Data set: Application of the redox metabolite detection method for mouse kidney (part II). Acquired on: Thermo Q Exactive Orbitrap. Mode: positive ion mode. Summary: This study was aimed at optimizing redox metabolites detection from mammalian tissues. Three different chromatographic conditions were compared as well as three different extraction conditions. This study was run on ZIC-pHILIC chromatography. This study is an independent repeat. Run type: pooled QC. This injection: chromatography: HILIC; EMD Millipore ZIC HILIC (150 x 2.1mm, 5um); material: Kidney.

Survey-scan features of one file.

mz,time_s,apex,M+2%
744.083,675,1.4e6,7
427.095,678,4.2e6,8
123.055,678,9.1e5,-
309.165,678,4.6e5,-
277.103,680,5.2e6,-
105.110,680,2.8e6,-
258.110,680,1.8e6,-
449.077,680,1.4e6,8
299.085,680,6.1e5,-
205.118,680,4.7e5,-
483.015,680,3.7e5,48
234.077,680,3.4e5,-
104.111,684,3.4e5,-
243.074,687,3.5e6,1
265.056,687,1.2e6,-
311.102,689,7.0e5,-
175.144,706,5.8e5,-
613.160,708,1.4e6,8
635.143,708,3.5e5,-
258.110,713,5.0e5,-
142.939,713,3.9e5,-
203.150,721,9.6e5,-
258.110,726,4.3e5,-
243.965,730,1.1e6,-
258.110,734,7.1e5,-
298.187,752,4.4e5,-
798.866,761,3.5e5,-
189.160,767,3.2e6,-
405.010,767,7.3e5,-
598.069,767,6.9e5,6
603.025,767,5.2e5,-
133.097,774,3.7e5,-
116.071,776,4.2e5,-
161.128,806,7.3e5,-
162.929,817,3.8e5,-
147.113,847,3.3e6,-
130.086,847,9.6e5,-
246.181,859,1.3e6,-
175.119,871,7.6e6,-
170.096,871,9.8e5,-
175.119,885,1.5e7,-
185.127,885,1.1e6,-
233.967,1076,4.0e5,-
273.960,1105,3.4e5,-
135.102,1106,5.6e5,-
296.926,1142,3.7e5,-
202.922,1153,4.6e5,-
268.893,1160,3.7e5,-
128.953,1186,8.6e6,-
234.918,1186,3.7e6,2
274.910,1186,2.8e6,-
318.900,1186,9.1e5,-
424.864,1186,6.3e5,-
402.882,1186,5.2e5,-
296.918,1186,5.2e5,-
168.946,1187,1.8e6,-
380.874,1187,1.2e6,3
446.846,1187,1.1e6,5
552.811,1187,6.1e5,-
486.839,1187,5.9e5,-
340.882,1189,1.8e6,-
356.856,1204,4.0e5,-
250.891,1205,9.4e5,-
290.884,1205,6.2e5,-
144.927,1208,2.5e6,7
184.920,1208,5.6e5,-
306.858,1211,3.9e5,-
160.901,1214,2.5e6,-
266.865,1214,6.7e5,-
176.875,1217,1.4e6,-
282.839,1219,7.7e5,-
160.901,1226,2.8e6,-
298.813,1237,8.6e5,-
94.930,1237,6.2e5,-
176.875,1238,3.0e6,22
216.868,1238,6.2e5,-
